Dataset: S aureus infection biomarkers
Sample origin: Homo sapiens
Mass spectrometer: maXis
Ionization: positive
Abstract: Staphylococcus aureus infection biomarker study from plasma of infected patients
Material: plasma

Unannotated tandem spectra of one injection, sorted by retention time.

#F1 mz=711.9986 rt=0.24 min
strong (>30%): 191.038 203.051 206.892 208.889 216.921 218.918 256.818
medium (5-30%): 196.863 198.861 254.826 258.816 266.849 270.798 392.792

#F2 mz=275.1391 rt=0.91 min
strong (>30%): 126.091 227.070 245.081
medium (5-30%): 132.049 142.017 153.104 160.026 178.037 190.085 199.090 202.078 209.061 220.083 246.083

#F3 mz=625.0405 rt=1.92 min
strong (>30%): 622.029 623.033
medium (5-30%): 477.988 540.007 558.017
weak (<5%): 331.952 393.969 413.977 415.972 455.987 475.993 541.009

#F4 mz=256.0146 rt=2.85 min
strong (>30%): 256.014
medium (5-30%): 158.976 166.029 171.971 186.983 210.982 211.979 212.979
weak (<5%): 151.016 156.962 165.020 173.968 188.980 220.038

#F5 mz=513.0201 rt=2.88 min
strong (>30%): 256.017 258.013
medium (5-30%): 257.020 259.016 260.011

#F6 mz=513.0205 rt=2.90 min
strong (>30%): 256.014 258.012
medium (5-30%): 257.017 259.016 260.008

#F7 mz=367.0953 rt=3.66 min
strong (>30%): 105.034 114.036 160.043
medium (5-30%): 106.038 128.050 142.033 146.062 160.007 161.045 162.055 174.055 277.102
weak (<5%): 107.086 248.080

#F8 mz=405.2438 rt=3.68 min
strong (>30%): 207.052 403.208 405.245
medium (5-30%): 152.065 163.026 177.108 233.043 233.070 240.132 251.078 277.092 321.124 341.225 347.136

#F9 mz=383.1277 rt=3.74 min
strong (>30%): 114.036 160.042 173.070 178.085 217.061 259.069
medium (5-30%): 91.052 118.066 146.061 172.044 201.063 206.079 213.064 214.072

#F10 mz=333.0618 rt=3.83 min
strong (>30%): 226.072 241.096 255.111
medium (5-30%): 198.079 209.106 212.093 213.101 227.115 229.097 240.091 242.102 256.112 283.113 333.061

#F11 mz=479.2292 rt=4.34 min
strong (>30%): 285.183
medium (5-30%): 86.031 141.018 160.041 191.102 205.121 213.077 243.132 251.111 268.710 286.190 477.302

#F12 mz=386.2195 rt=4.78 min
strong (>30%): 237.101
medium (5-30%): 201.079 219.092 279.120
weak (<5%): 183.068 235.066 238.098 255.112 258.076 260.115 261.106 343.147 363.206

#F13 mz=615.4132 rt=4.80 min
strong (>30%): 237.100 363.204
medium (5-30%): 183.068 201.078 219.089 238.103 255.112 345.194 364.208
weak (<5%): 239.104 327.184 381.215

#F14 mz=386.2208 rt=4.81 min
strong (>30%): 237.101
medium (5-30%): 183.070 219.089 238.103 255.112 258.077 261.108 279.123
weak (<5%): 201.078 220.093 237.063 260.115 279.082 343.158

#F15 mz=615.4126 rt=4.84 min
strong (>30%): 237.101 363.205
medium (5-30%): 201.076 219.088 238.105 327.186 364.210
weak (<5%): 183.068 235.080 255.108 260.102 345.195 361.183 381.218

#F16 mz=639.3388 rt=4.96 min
strong (>30%): 253.194 271.205
medium (5-30%): 145.101 173.134 254.197 272.209 427.279 447.238 448.240
weak (<5%): 147.115 187.144 409.264 428.289 637.412

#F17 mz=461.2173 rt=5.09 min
strong (>30%): 215.104 225.130 267.174 285.188
medium (5-30%): 141.021 173.059 197.097 199.109 216.108 226.131 239.175 243.138 268.178 286.184

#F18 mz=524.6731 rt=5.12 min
strong (>30%): 106.064 160.043 333.089
medium (5-30%): 114.036 173.071 174.056 201.066 213.062 251.116 259.072 285.184 287.083 334.093 336.131

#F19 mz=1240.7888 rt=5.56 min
strong (>30%): 288.153
medium (5-30%): 120.080 136.078 141.097 169.098 230.114 270.143 289.163 379.160 383.196 398.175 400.222 416.209 440.216

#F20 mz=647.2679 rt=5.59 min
strong (>30%): 299.138
medium (5-30%): 115.041 190.085 205.097 207.111 255.119 300.143 301.123 317.112 327.129 441.170 442.159 443.182 647.270

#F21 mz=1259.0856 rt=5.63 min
strong (>30%): 248.124 416.213
medium (5-30%): 120.080 136.076 147.074 169.098 212.102 230.116 270.145 276.135 398.204 417.211 440.213 526.256

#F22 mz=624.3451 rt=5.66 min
strong (>30%): 255.210 622.028
medium (5-30%): 256.213 273.220 449.252 477.988 540.005 558.016
weak (<5%): 147.117 331.953 393.970 413.975 455.987 475.993

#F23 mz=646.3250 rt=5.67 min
strong (>30%): 469.292 470.296
medium (5-30%): 199.022 451.282 452.285 511.299 646.325
weak (<5%): 179.068 255.210 256.212 273.222 313.156 471.295

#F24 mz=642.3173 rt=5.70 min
strong (>30%): 255.211 273.220 469.291
medium (5-30%): 147.115 256.215 274.224 447.309 449.252 450.254 451.278 470.293 503.268 559.259 623.342

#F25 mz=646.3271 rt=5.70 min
strong (>30%): 469.292
medium (5-30%): 451.279 470.295 471.296 511.300 646.330
weak (<5%): 179.068 199.024 217.029 255.208 452.283

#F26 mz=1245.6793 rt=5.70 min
strong (>30%): 273.221 429.298 449.250 622.029 623.341
medium (5-30%): 129.100 255.210 270.139 288.155 437.193 447.314 450.251 623.028 624.346

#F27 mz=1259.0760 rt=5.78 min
strong (>30%): 248.125 416.211 417.219
medium (5-30%): 120.081 130.047 136.073 147.074 230.107 270.145 288.157 311.168 398.200 440.213 527.260

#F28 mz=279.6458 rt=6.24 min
strong (>30%): 125.000 184.073 190.961 216.977
medium (5-30%): 98.985 104.104 136.931 149.010 154.944 172.952 181.024 198.967 228.975 240.101

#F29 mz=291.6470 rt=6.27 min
strong (>30%): 104.108 125.000 184.073 190.964 216.979
medium (5-30%): 98.984 136.931 162.947 165.015 172.952 180.957 181.029 198.967 240.102

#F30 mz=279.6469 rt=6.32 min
strong (>30%): 104.106 184.072 190.962 216.977 228.980
medium (5-30%): 118.922 124.999 136.931 149.013 162.946 167.021 172.950 192.958 198.967
